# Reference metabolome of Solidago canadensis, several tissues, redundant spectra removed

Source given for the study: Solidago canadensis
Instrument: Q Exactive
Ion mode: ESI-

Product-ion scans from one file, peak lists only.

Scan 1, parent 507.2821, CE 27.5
59.0126|999
71.0127|253
73.0284|48
83.0128|26
85.0284|77
87.0078|25
88.9871|26
89.0234|228
101.0235|176
113.0235|84
119.0341|37
131.0343|113
149.0450|114
161.0242|27
161.0447|35
191.0557|77
315.1824|52
345.1925|20
387.2397|103
405.2500|52
447.2237|372
448.2273|50

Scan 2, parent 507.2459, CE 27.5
57.0332|23
59.0127|498
61.9872|60
71.0127|383
72.9919|27
73.0284|104
83.0129|41
85.0285|160
87.0076|44
89.0234|189
93.0335|52
95.0128|23
99.0080|46
101.0235|238
111.0078|22
113.0236|138
119.0340|21
125.0238|28
131.0344|84
145.0286|21
149.0451|36
161.0449|93
163.0393|22
173.0454|39
191.0560|114
285.2081|20
315.1822|115
447.2239|999
448.2271|135
465.2708|52

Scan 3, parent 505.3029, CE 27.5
57.0332|24
59.0126|107
61.9872|41
68.9970|19
69.0333|34
71.0127|207
72.9919|29
75.0076|143
78.9580|76
83.0128|46
85.0285|197
87.0079|55
89.0232|36
91.0391|19
95.0130|62
96.9589|58
99.0078|164
111.0078|29
113.0236|258
131.0344|31
152.9952|34
157.0136|21
191.0562|74
205.0720|24
249.0620|216
255.2335|864
256.2371|72
267.0725|48
279.2338|141
308.2688|44
447.2536|30
505.3030|999

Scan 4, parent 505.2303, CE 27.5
55.0176|33
57.0333|30
59.0126|431
61.9872|30
71.0127|352
73.0283|149
83.0128|59
85.0285|153
87.0077|27
89.0234|208
97.0283|21
99.0078|129
101.0234|322
113.0235|148
119.0340|37
125.0237|33
131.0342|38
149.0448|103
161.0236|32
161.0447|68
173.0446|26
179.0345|20
191.0557|97
313.1661|136
445.2085|999
446.2118|135
461.2404|154

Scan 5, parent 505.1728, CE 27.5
59.0126|25
121.0287|999
122.0320|43
161.0239|24

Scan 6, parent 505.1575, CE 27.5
58.0047|27
59.0126|666
69.0334|62
71.0127|769
72.9919|39
73.0284|79
81.0335|43
83.0127|50
85.0284|112
87.0078|26
89.0234|790
91.0180|110
93.0335|108
95.0129|23
97.0285|78
99.0077|23
101.0235|172
107.0493|27
113.0235|134
119.0129|34
119.0342|36
121.0288|151
125.0237|309
131.0343|204
137.0237|116
143.0343|31
149.0450|291
151.0395|999
152.0431|50
161.0239|22
191.0557|165
233.0670|66
281.0666|21
293.0886|599
294.0932|42
413.1090|52

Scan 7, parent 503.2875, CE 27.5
59.0127|999
71.0128|26
161.0241|20

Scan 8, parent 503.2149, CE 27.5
55.0177|13
57.0334|36
59.0127|201
68.9970|15
69.0335|16
71.0127|265
71.0491|21
72.9920|55
73.0285|16
75.0077|204
83.0128|12
83.0493|18
85.0285|304
87.0077|98
89.0235|70
91.0544|29
95.0129|70
99.0078|113
101.0599|33
103.0027|29
113.0236|381
115.0031|20
117.0186|37
129.0185|25
161.1330|80
175.0245|29
179.1438|30
205.0718|18
207.0507|15
231.0525|14
249.0620|200
253.1451|36
267.0728|503
268.0766|33
485.2039|16
503.2148|999

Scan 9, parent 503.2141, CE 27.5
57.0334|24
59.0127|151
68.9971|11
69.0334|14
71.0127|161
71.0492|42
72.9921|38
73.0283|15
75.0077|129
78.9580|36
83.0493|13
85.0284|208
87.0077|87
89.0234|50
93.0337|15
95.0129|45
96.9686|27
99.0077|80
99.0442|18
103.0028|18
113.0236|268
115.0030|15
117.0185|23
129.0184|11
149.0453|11
161.1331|116
175.0241|21
191.0562|29
207.0500|14
233.0937|14
249.0619|164
253.1450|29
267.0726|428
268.0746|25
485.2036|14
503.2146|999

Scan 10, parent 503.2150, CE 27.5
57.0332|21
59.0126|237
68.9970|11
69.0334|10
71.0127|244
72.9920|39
73.0284|48
75.0077|100
83.0491|21
85.0284|157
87.0078|53
89.0234|257
95.0129|40
99.0078|119
101.0235|95
103.0025|11
113.0236|245
117.0184|22
119.0341|12
125.0232|11
129.0193|11
131.0344|42
149.0451|198
161.0451|11
161.1333|39
175.0244|18
179.1436|17
191.0560|47
205.0720|16
249.0620|133
251.0788|11
253.1452|37
267.0727|475
268.0756|28
485.2039|15
503.2144|999

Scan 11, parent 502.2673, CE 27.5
61.9872|999
305.2491|39

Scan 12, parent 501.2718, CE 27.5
59.0126|999

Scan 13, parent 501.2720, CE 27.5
59.0126|999

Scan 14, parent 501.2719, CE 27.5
59.0126|999

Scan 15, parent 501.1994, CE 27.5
57.0334|63
59.0126|876
71.0127|378
72.9918|60
73.0284|45
75.0077|232
83.0490|53
85.0284|350
87.0078|127
89.0234|128
93.0336|221
95.0128|87
99.0077|133
101.0235|80
111.0445|82
113.0236|400
119.0495|355
121.0287|803
129.0186|44
137.0240|73
145.0289|230
155.0345|131
159.1175|86
163.0396|328
173.0452|630
177.0549|50
181.0504|465
191.0558|412
249.0619|322
251.1291|105
267.0727|715
319.0831|282
327.0876|52
337.0952|51
355.1043|221
501.1991|999

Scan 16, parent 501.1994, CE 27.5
57.0334|63
59.0126|876
71.0127|378
72.9918|60
73.0284|45
75.0077|232
83.0490|53
85.0284|350
87.0078|127
89.0234|128
93.0336|221
95.0128|87
99.0077|133
101.0235|80
111.0445|82
113.0236|400
119.0495|355
121.0287|803
129.0186|44
137.0240|73
145.0289|230
155.0345|131
159.1175|86
163.0396|328
173.0452|630
177.0549|50
181.0504|465
191.0558|412
249.0619|322
251.1291|105
267.0727|715
319.0831|282
327.0876|52
337.0952|51
355.1043|221
501.1991|999

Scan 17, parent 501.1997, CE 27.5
59.0127|999
71.0127|155
72.9920|23
75.0077|75
85.0285|142
87.0078|58
89.0234|54
95.0129|31
99.0078|49
113.0236|201
189.1283|48
207.1393|25
249.0623|39
267.0728|290
268.0762|21
501.1990|496

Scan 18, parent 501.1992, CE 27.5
57.0335|29
59.0126|661
68.9971|17
71.0127|235
72.9920|52
73.0285|17
75.0076|126
80.0255|33
85.0285|208
87.0077|95
89.0234|80
95.0129|49
99.0078|79
99.0443|40
101.0235|21
103.0030|19
113.0236|267
115.0030|17
117.0186|19
129.0184|17
175.0246|27
189.1283|128
191.0564|19
207.1391|63
233.1186|25
249.0617|141
251.1292|52
267.0727|379
268.0769|25
325.1677|35
439.1986|34
483.1872|21
501.1991|999

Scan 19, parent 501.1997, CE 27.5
59.0127|999
71.0127|155
72.9920|23
75.0077|75
85.0285|142
87.0078|58
89.0234|54
95.0129|31
99.0078|49
113.0236|201
189.1283|48
207.1393|25
249.0623|39
267.0728|290
268.0762|21
501.1990|496

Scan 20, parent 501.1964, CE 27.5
99.0442|236
99.9249|210
100.0472|49
115.9199|63
116.9278|999
117.9279|67
400.2583|29
401.1441|23
401.2655|55
501.1961|379

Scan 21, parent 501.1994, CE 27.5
55.0177|12
57.0334|27
59.0127|486
68.9970|14
69.0334|12
71.0127|230
72.9920|50
73.0285|16
75.0077|152
80.0257|42
85.0285|246
87.0078|90
89.0235|63
95.0129|53
99.0078|105
99.0442|46
101.0234|15
103.0029|27
113.0236|277
115.0028|21
117.0188|21
129.0187|21
157.0141|14
175.0248|25
189.1285|134
205.0722|13
207.1390|77
233.1184|32
249.0621|145
251.1294|52
267.0728|403
268.0765|21
325.1665|41
439.1989|32
483.1883|27
501.1992|999

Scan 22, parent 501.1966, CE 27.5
59.0126|32
99.0440|28
99.9248|210
115.9199|55
116.9277|999
117.9278|60
501.1963|425

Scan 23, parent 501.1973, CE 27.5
59.0126|24
99.0443|38
99.9248|217
115.9199|63
116.9278|999
117.9278|69
401.1417|23
501.1967|470

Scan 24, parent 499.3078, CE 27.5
99.0442|999
100.0475|25
317.2132|26
399.2549|317
400.2582|47
499.3078|425

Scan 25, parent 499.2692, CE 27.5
59.0126|131
69.0334|54
83.0491|60
99.0441|391
317.2130|151
318.2179|24
335.2231|51
417.2654|999
418.2688|166
499.2688|783

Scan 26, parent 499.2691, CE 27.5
59.0126|156
69.0335|44
99.0442|554
100.0475|19
125.0963|20
261.2229|21
273.2238|22
299.2022|18
305.2135|23
317.2130|180
318.2161|30
335.2235|592
336.2273|86
357.2060|15
417.2658|706
418.2692|139
439.2473|19
499.2690|999

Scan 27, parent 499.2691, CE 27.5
59.0127|228
69.0334|56
83.0493|53
99.0442|318
123.0810|22
273.2230|21
277.2185|20
317.2129|134
318.2152|22
335.2234|54
417.2655|999
418.2688|176
499.2689|839

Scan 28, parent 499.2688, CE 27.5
59.0127|160
69.0335|59
69.9065|17
69.9106|21
78.9580|20
99.0442|450
100.0474|15
125.0965|29
152.9950|21
261.2230|21
273.2227|19
283.0260|15
305.2123|32
317.2130|162
318.2168|25
335.2235|692
336.2264|88
417.2655|745
418.2690|121
499.2688|999

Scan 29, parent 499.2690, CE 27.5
57.0333|23
59.0127|198
61.9870|34
69.0332|39
73.0395|22
74.0235|31
78.9579|20
82.9529|35
83.0492|70
99.0441|461
113.0706|20
121.0651|526
123.0806|26
125.0964|60
147.0809|21
158.0926|30
167.1436|28
263.2001|30
271.2053|59
273.2224|28
283.2379|36
289.2180|284
290.2194|38
291.2316|36
317.2128|83
319.2271|31
335.2224|22
373.2749|102
374.2769|25
399.2054|21
417.2656|870
418.2691|147
439.2450|39
469.3001|46
483.2397|23
499.2647|999

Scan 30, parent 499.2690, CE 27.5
59.0127|219
69.0334|52
71.0128|63
78.9582|27
85.0282|21
89.0233|25
99.0442|385
101.0236|36
113.0234|26
125.0966|19
128.0342|16
143.0455|16
152.9955|25
209.1184|32
261.2223|23
271.2288|23
273.2233|32
277.2178|226
278.2207|27
291.2339|56
299.2047|16
301.2160|18
305.2143|28
317.2136|147
318.2154|23
319.2277|29
335.2235|513
335.2635|28
336.2268|68
417.2655|662
418.2690|112
455.1661|18
499.2684|999
